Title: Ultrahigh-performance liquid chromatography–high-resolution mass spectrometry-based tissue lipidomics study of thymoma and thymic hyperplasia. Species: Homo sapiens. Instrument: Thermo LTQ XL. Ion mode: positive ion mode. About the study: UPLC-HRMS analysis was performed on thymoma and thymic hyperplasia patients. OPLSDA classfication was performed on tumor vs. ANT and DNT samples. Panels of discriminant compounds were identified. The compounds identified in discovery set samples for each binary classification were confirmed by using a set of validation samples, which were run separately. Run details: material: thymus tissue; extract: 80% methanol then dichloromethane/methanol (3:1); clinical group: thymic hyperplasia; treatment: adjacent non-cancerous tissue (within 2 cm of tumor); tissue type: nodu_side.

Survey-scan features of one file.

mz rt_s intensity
798.633 722 1.4e4
785.624 723 1.3e4
196.802 723 9.9e3
856.616 723 7.6e3
592.564 724 1.9e4
786.609 725 9.1e3
817.637 725 8.6e3
730.572 726 1.7e4
788.552 726 1.3e4
788.673 726 1.2e4
118.086 727 9.4e4
855.612 727 1.2e4
689.653 727 8.5e3
579.588 728 7.9e3
664.585 731 7.7e3
578.585 732 2.3e4
838.684 732 1.2e4
644.595 733 1.6e4
196.801 735 8.4e3
841.647 737 1.1e4
118.086 738 9.5e4
837.681 738 2.5e4
544.455 740 8.2e3
840.644 741 1.8e4
302.305 742 1.2e4
141.113 743 1.1e4
567.563 744 1.5e4
174.160 745 8.1e4
646.611 745 6.1e4
115.122 745 4.6e4
611.618 747 9.1e4
132.101 748 8.4e4
186.043 748 9.4e3
566.560 749 5.2e4
720.551 749 1.5e4
104.070 750 2.1e4
652.548 750 8.0e3
104.106 751 2.2e4
680.580 752 2.2e4
145.169 754 7.4e4
